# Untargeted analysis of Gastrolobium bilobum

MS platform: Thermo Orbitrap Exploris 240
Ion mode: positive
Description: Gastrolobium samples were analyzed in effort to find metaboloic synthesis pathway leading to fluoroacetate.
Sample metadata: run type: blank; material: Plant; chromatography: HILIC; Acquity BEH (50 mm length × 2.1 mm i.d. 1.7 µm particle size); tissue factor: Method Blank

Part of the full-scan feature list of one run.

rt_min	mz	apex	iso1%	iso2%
0.22	420.3322	1.5e5	-	-
0.22	181.0259	1.4e5	-	-
0.22	428.2941	1.2e5	-	-
0.22	57.0528	9.7e4	-	-
0.22	376.3186	6.9e4	-	-
0.22	225.0633	6.3e4	-	-
0.22	387.2406	6.1e4	-	-
0.22	424.2829	6.0e4	-	-
0.22	304.1750	5.3e4	-	-
0.22	83.0604	1.9e6	-	-
0.22	411.2675	1.5e6	24	-
0.22	469.3206	2.2e5	-	-
0.22	202.1801	1.4e5	-	-
0.22	455.3052	1.3e5	-	-
0.22	673.3589	1.2e5	-	-
0.22	239.0791	1.1e5	-	-
0.22	101.1153	7.4e4	-	-
0.22	414.2850	7.1e4	-	-
0.22	182.1386	5.0e4	-	-
0.22	183.1128	3.9e4	-	-
0.22	230.1749	2.2e5	-	-
0.22	232.1290	1.8e5	-	-
0.22	456.3254	1.0e5	-	-
0.22	232.1545	6.5e4	-	-
0.22	222.1488	5.1e4	-	-
0.23	313.1685	2.2e5	-	-
0.23	254.1111	5.9e4	-	-
0.23	338.3548	5.6e4	-	-
0.23	264.1956	5.3e4	-	-
0.23	79.0291	9.3e5	6	-
0.23	521.2932	1.8e5	-	-
0.23	285.2536	9.3e4	-	-
0.23	71.0604	6.5e4	-	-
0.23	382.3432	4.9e4	-	-
0.23	55.0416	1.6e6	-	-
0.23	157.0719	1.2e6	3	-
0.23	349.2558	6.7e5	14	-
0.23	343.1741	6.5e5	15	-
0.23	260.1492	4.9e5	-	-
0.23	350.2762	4.1e5	14	-
0.23	114.0661	3.2e5	-	-
0.23	357.2110	3.1e5	-	-
0.23	335.2290	2.8e5	-	-
0.23	265.1047	2.5e5	-	-
0.23	287.2482	2.2e5	-	-
0.23	225.1122	2.2e5	-	-
0.23	420.2015	1.9e5	30	-
0.23	281.0785	1.4e5	-	-
0.23	116.1069	1.3e5	-	-
0.23	341.1642	1.3e5	-	-
0.23	434.3110	7.0e4	-	-
0.23	360.3108	5.9e4	-	-
0.23	270.1700	4.0e4	-	-
0.23	363.2716	1.4e6	16	-
0.23	492.3041	2.0e5	-	-
0.23	397.2120	1.8e5	-	-
0.23	404.3228	1.5e5	-	-
0.23	288.1804	1.1e5	-	-
0.23	431.3841	8.7e4	-	-
0.23	263.2119	5.6e4	-	-
0.24	124.0868	1.1e6	-	-
0.24	100.1120	9.0e5	-	-
0.24	189.0902	3.5e5	-	-
0.24	284.1855	2.3e5	-	-
0.24	574.2660	1.1e5	-	-
0.24	223.1541	6.4e4	-	-
0.24	373.1844	6.1e4	-	-
0.24	389.2536	4.2e4	-	-
0.24	328.2482	4.0e4	-	-
0.24	83.0604	1.9e6	-	-
0.24	343.2161	2.6e5	-	-
0.24	302.1749	1.3e5	-	-
0.24	114.0913	1.2e5	-	-
0.24	453.3251	8.2e4	-	-
0.24	271.2018	5.5e4	-	-
0.24	412.2876	5.3e4	-	-
0.24	505.3875	4.5e4	-	-
0.24	200.2373	3.9e4	-	-
0.24	266.1726	5.3e5	15	-
0.24	615.3209	2.5e5	-	-
0.24	270.2063	2.2e5	-	-
0.24	53.0260	2.0e5	-	-
0.24	419.2174	1.8e5	-	-
0.24	418.3159	9.2e4	-	-
0.24	413.2068	9.0e4	-	-
0.24	441.3299	5.8e4	-	-
0.24	246.1336	5.5e4	-	-
0.24	227.1640	4.9e4	-	-
0.24	226.1801	1.4e6	13	-
0.24	326.3781	7.9e5	29	-
0.24	66.0338	7.6e5	-	-
0.24	88.0756	7.3e5	-	-
0.24	94.0525	4.9e5	-	-
0.24	279.2043	3.3e5	-	-
0.24	302.2438	1.6e5	-	-
0.24	463.3427	1.0e5	-	-
0.24	264.1340	5.9e4	-	-
0.24	521.3816	5.1e4	-	-
0.24	278.0673	5.0e4	-	-
0.24	168.1229	4.3e4	-	-
0.25	315.2754	7.5e5	16	-
0.25	301.2597	4.0e5	15	-
0.25	473.2725	1.4e5	-	-
0.25	302.2802	8.7e4	-	-
0.25	549.4157	6.5e4	-	-
0.25	295.1781	6.2e4	-	-
0.25	318.3002	5.0e4	-	-
0.25	256.1907	1.6e6	13	-
0.25	238.1802	3.0e5	-	-
0.25	278.1726	2.9e5	-	-
0.25	314.2437	1.5e5	-	-
0.25	218.1035	1.4e5	-	-
0.25	300.2277	1.4e5	-	-
0.25	275.2329	8.9e4	-	-
0.25	346.2445	8.4e4	-	-
0.25	212.1645	1.3e6	16	-
0.25	60.0444	1.1e6	-	-
0.25	88.1121	8.0e5	-	-
0.25	252.1570	6.8e5	-	-
0.25	274.2125	3.0e5	-	-
0.25	288.2281	2.1e5	-	-
0.25	319.2742	1.3e5	-	-
0.25	247.1399	1.2e5	-	-
0.25	360.3623	9.0e4	-	-
0.25	274.2016	8.6e4	-	-
0.25	485.3560	7.6e4	-	-
0.25	482.4052	5.9e4	-	-
0.25	507.3695	3.9e4	-	-
0.25	332.3313	4.2e5	22	-
0.25	250.2165	3.3e5	23	-
0.25	449.3265	7.5e4	-	-
0.25	394.3519	6.9e4	-	-
0.25	451.1972	5.4e4	-	-
0.26	100.1120	9.2e5	-	-
0.26	243.2067	4.4e5	-	-
0.26	242.1750	4.1e5	-	-
0.26	368.4251	1.2e5	-	-
0.26	224.1644	1.1e5	-	-
0.26	180.1019	1.0e5	-	-
0.26	234.1523	7.8e4	-	-
0.26	407.2119	7.1e4	-	-
0.26	144.0767	6.0e4	-	-
0.26	291.2023	4.6e4	-	-
0.26	82.0525	1.8e6	6	-
0.26	55.0416	1.7e6	-	-
0.26	88.1120	9.3e5	-	-
0.26	108.0681	7.5e5	-	-
0.26	66.0338	6.7e5	9	-
0.26	173.0920	3.0e5	-	-
0.26	316.1542	1.3e5	-	-
0.26	477.2888	7.7e4	-	-
0.26	144.0655	7.4e4	-	-
0.26	269.1472	6.6e4	-	-
0.26	286.2122	5.9e4	-	-
0.26	404.3369	5.0e4	-	-
0.26	431.3844	4.5e4	-	-
0.26	216.1594	1.0e6	10	-
0.26	102.1276	8.4e5	-	-
0.26	198.1489	4.2e5	-	-
0.26	381.2171	1.9e5	25	-
0.26	238.1415	1.6e5	-	-
0.26	241.1910	1.5e5	-	-
0.26	260.1967	1.1e5	-	-
0.26	96.0443	7.9e4	-	-
0.26	86.0964	4.9e4	-	-
0.26	329.1754	1.1e6	13	-
0.26	165.1134	7.2e5	-	-
0.26	88.0756	6.2e5	-	-
0.26	304.2999	3.8e5	24	-
0.26	452.2941	3.6e5	31	-
0.26	228.1594	2.6e5	-	-
0.26	147.1128	1.6e5	-	-
0.26	648.3640	1.1e5	-	-
0.26	138.0913	5.8e4	-	-
0.26	309.1808	4.3e4	-	-
0.26	403.3247	4.1e4	-	-
0.26	260.1858	3.9e4	-	-
0.27	55.0417	1.0e6	-	-
0.27	118.0862	3.3e5	-	-
0.27	228.0745	1.9e5	-	-
0.27	130.0862	1.6e5	-	-
0.27	157.0971	1.5e5	-	-
0.27	318.1702	1.4e5	-	-
0.27	191.1161	1.2e5	-	-
0.27	529.3098	1.1e5	-	-
0.27	210.1488	1.1e5	-	-
0.27	209.1382	1.0e5	-	-
0.27	72.0444	6.3e4	-	-
0.27	328.2329	5.3e4	-	-
0.27	202.1185	5.2e4	-	-
0.27	126.1364	4.7e4	-	-
0.27	232.1698	4.5e4	-	-
0.27	272.1702	4.5e4	-	-
0.27	424.3028	4.5e4	-	-
0.27	261.1557	7.6e5	-	-
0.27	229.1910	4.7e5	-	-
0.27	283.1376	3.9e5	-	-
0.27	302.1748	2.4e5	-	-
0.27	202.1437	2.3e5	-	-
0.27	287.2439	2.0e5	-	-
